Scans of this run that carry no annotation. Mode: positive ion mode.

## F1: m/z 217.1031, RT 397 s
#	m/z	norm. int.
1	92.9087	0.06
2	133.9314	0.06
3	187.9998	0.07
4	190.0246	0.11
5	194.9915	0.06
6	215.0089	0.10
7	217.1066	1.00

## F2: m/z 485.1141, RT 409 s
#	m/z	norm. int.
1	176.9963	0.03
2	209.0114	0.05
3	223.0639	0.03
4	225.0840	0.03
5	226.0552	0.05
6	227.0414	0.03
7	229.0135	0.04
8	247.0102	0.04
9	253.0836	0.04
10	286.9161	0.04
11	299.0862	0.05
12	323.0618	0.03
13	349.0120	0.03
14	368.9085	0.04
15	380.9187	0.03
16	411.0855	0.06
17	418.9663	0.03
18	419.3917	0.06
19	419.9984	0.03
20	420.2156	0.05
21	452.9456	0.05
22	470.1845	0.04
23	485.1164	1.00

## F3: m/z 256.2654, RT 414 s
#	m/z	norm. int.
1	88.0744	0.07
2	109.0987	0.06
3	123.1164	0.05
4	141.0853	0.05
5	159.9752	0.05
6	200.1235	0.09
7	213.0823	0.07
8	229.8921	0.06
9	239.1347	0.11
10	246.0762	0.05
11	247.1699	0.06
12	256.2639	1.00

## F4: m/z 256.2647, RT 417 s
#	m/z	norm. int.
1	80.9501	0.05
2	88.0741	0.09
3	90.9757	0.08
4	136.0865	0.06
5	228.1583	0.06
6	239.1521	0.05
7	245.8142	0.06
8	254.7456	0.06
9	256.2655	1.00

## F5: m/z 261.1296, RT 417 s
#	m/z	norm. int.
1	108.0601	0.09
2	128.9852	0.07
3	243.1543	0.05
4	261.1326	1.00

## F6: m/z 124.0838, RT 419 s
#	m/z	norm. int.
1	81.0700	0.05
2	84.9548	0.04
3	107.0602	0.03
4	124.0857	1.00

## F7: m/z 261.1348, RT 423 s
#	m/z	norm. int.
1	82.0273	0.06
2	162.0644	0.05
3	166.9698	0.06
4	190.1397	0.06
5	194.0994	0.07
6	215.1239	0.04
7	261.1318	1.00

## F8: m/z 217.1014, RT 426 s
#	m/z	norm. int.
1	133.9322	0.09
2	148.0773	0.04
3	151.9397	0.14
4	177.1326	0.06
5	217.1042	1.00

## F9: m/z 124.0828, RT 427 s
#	m/z	norm. int.
1	84.0412	0.88
2	84.9608	0.77
3	107.0631	1.00

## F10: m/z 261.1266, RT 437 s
#	m/z	norm. int.
1	206.1333	0.73
2	245.1309	1.00

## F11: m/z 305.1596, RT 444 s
#	m/z	norm. int.
1	139.1481	0.07
2	277.1061	0.09
3	281.0306	0.08
4	305.1577	1.00

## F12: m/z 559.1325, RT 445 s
#	m/z	norm. int.
1	80.9470	0.05
2	107.0942	0.05
3	155.1784	0.04
4	173.0789	0.04
5	222.0616	0.09
6	227.0363	0.07
7	282.9051	0.04
8	316.9300	0.19
9	327.9613	0.04
10	358.0676	0.04
11	371.0951	0.04
12	373.0921	0.06
13	374.0912	0.06
14	454.8586	0.05
15	475.9895	0.05
16	499.3394	0.04
17	511.8638	0.05
18	515.2886	0.04
19	515.9869	0.04
20	516.8030	0.04
21	531.3820	0.04
22	533.9210	0.06
23	559.1318	1.00

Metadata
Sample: blank or medium control
